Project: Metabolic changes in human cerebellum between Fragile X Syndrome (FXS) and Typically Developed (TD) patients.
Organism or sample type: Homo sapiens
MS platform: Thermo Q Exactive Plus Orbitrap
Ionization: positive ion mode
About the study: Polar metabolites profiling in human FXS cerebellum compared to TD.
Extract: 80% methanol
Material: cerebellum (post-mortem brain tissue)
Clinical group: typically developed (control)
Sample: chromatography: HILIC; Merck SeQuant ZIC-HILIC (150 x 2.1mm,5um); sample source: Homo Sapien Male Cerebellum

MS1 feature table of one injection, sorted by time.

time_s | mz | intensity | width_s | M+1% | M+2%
535 | 204.087 | 8.1e4 | 13 | - | -
535 | 373.030 | 7.7e4 | 7 | - | -
535 | 302.135 | 6.8e4 | 10 | - | -
535 | 181.015 | 6.6e4 | 20 | - | -
535 | 405.198 | 6.0e4 | 7 | - | -
535 | 400.305 | 5.0e4 | 34 | - | -
535 | 885.364 | 4.8e4 | 26 | - | -
535 | 125.972 | 3.7e4 | 12 | - | -
537 | 231.989 | 1.8e5 | 13 | - | -
537 | 141.983 | 1.3e5 | 23 | - | -
537 | 182.022 | 1.2e5 | 16 | - | -
537 | 93.045 | 9.0e4 | 14 | - | -
537 | 157.061 | 8.8e4 | 10 | - | -
537 | 323.999 | 6.6e4 | 7 | - | -
537 | 360.958 | 5.8e4 | 9 | - | -
537 | 140.996 | 5.7e4 | 16 | - | -
537 | 498.049 | 4.8e4 | 6 | - | -
537 | 122.077 | 4.7e4 | 52 | - | -
537 | 313.176 | 2.9e4 | 35 | - | -
538 | 344.984 | 2.0e5 | 10 | - | -
538 | 157.074 | 1.9e5 | 13 | - | -
538 | 274.013 | 1.6e5 | 16 | - | -
538 | 430.087 | 8.9e4 | 7 | - | -
538 | 336.140 | 7.4e4 | 10 | - | -
538 | 456.040 | 7.0e4 | 7 | - | -
538 | 212.104 | 5.4e4 | 22 | - | -
538 | 326.995 | 5.3e4 | 6 | - | -
538 | 214.180 | 3.4e4 | 25 | - | -
538 | 128.107 | 3.4e4 | 45 | - | -
540 | 263.111 | 1.8e5 | 13 | - | -
540 | 274.069 | 1.2e5 | 12 | - | -
540 | 346.979 | 9.2e4 | 9 | - | -
540 | 234.984 | 6.6e4 | 12 | - | -
540 | 184.018 | 4.0e4 | 13 | - | -
540 | 147.055 | 3.8e4 | 39 | - | -
540 | 136.087 | 3.2e4 | 12 | - | -
541 | 178.009 | 2.0e5 | 13 | - | -
541 | 361.978 | 1.0e5 | 9 | - | -
541 | 279.085 | 7.9e4 | 15 | - | -
541 | 383.960 | 6.4e4 | 9 | - | -
541 | 219.098 | 5.2e4 | 10 | - | -
541 | 232.959 | 4.3e4 | 9 | - | -
543 | 195.003 | 1.6e5 | 12 | - | -
543 | 193.983 | 8.7e4 | 13 | - | -
543 | 212.106 | 7.9e4 | 28 | - | -
543 | 708.361 | 7.2e4 | 13 | - | -
543 | 140.011 | 6.8e4 | 13 | - | -
543 | 216.985 | 5.6e4 | 13 | - | -
543 | 228.196 | 5.1e4 | 41 | - | -
543 | 271.104 | 3.9e4 | 9 | - | -
543 | 170.118 | 3.7e4 | 12 | - | -
544 | 428.037 | 2.1e5 | 13 | - | -
544 | 252.973 | 1.0e5 | 13 | - | -
544 | 254.968 | 4.7e4 | 10 | - | -
544 | 89.060 | 3.7e4 | 35 | - | -
544 | 176.092 | 2.7e4 | 9 | - | -
545 | 275.053 | 1.6e5 | 12 | - | -
545 | 126.103 | 7.4e4 | 20 | - | -
545 | 122.072 | 4.2e4 | 37 | - | -
545 | 310.113 | 3.2e4 | 6 | - | -
547 | 817.416 | 1.2e5 | 9 | - | -
547 | 192.033 | 7.9e4 | 18 | - | -
547 | 212.085 | 7.3e4 | 47 | - | -
547 | 101.060 | 4.2e4 | 44 | - | -
547 | 289.977 | 4.1e4 | 9 | - | -
547 | 297.035 | 3.7e4 | 6 | - | -
547 | 186.149 | 3.5e4 | 39 | - | -
547 | 146.165 | 3.3e4 | 34 | - | -
548 | 489.115 | 2.2e5 | 12 | 19 | -
548 | 276.119 | 1.7e5 | 12 | - | -
548 | 215.103 | 6.7e4 | 13 | - | -
548 | 817.029 | 6.6e4 | 12 | - | -
548 | 284.053 | 6.6e4 | 16 | - | -
548 | 109.076 | 4.8e4 | 47 | - | -
548 | 175.131 | 3.5e4 | 32 | - | -
548 | 324.045 | 2.4e4 | 9 | - | -
550 | 275.135 | 1.1e5 | 12 | - | -
550 | 817.184 | 7.1e4 | 32 | - | -
550 | 302.063 | 3.9e4 | 13 | - | -
550 | 288.979 | 3.7e4 | 9 | - | -
550 | 358.233 | 3.3e4 | 28 | - | -
550 | 156.102 | 2.7e4 | 20 | - | -
551 | 758.886 | 8.0e4 | 23 | - | -
551 | 234.025 | 4.5e4 | 6 | - | -
551 | 708.292 | 3.7e4 | 23 | 147 | -
551 | 155.118 | 3.0e4 | 15 | - | -
551 | 152.107 | 2.9e4 | 31 | - | -
551 | 155.107 | 2.7e4 | 9 | - | -
553 | 759.246 | 6.5e4 | 12 | - | -
553 | 216.015 | 6.2e4 | 9 | - | -
554 | 759.101 | 1.2e5 | 16 | - | -
554 | 168.069 | 9.2e4 | 71 | - | -
554 | 175.083 | 8.6e4 | 10 | - | -
554 | 885.283 | 6.9e4 | 15 | - | -
554 | 817.260 | 6.6e4 | 22 | - | -
554 | 135.081 | 6.2e4 | 91 | - | -
554 | 817.646 | 5.6e4 | 9 | - | -
554 | 759.315 | 4.9e4 | 19 | - | -
554 | 116.962 | 3.7e4 | 45 | - | -
554 | 143.154 | 3.6e4 | 34 | - | -
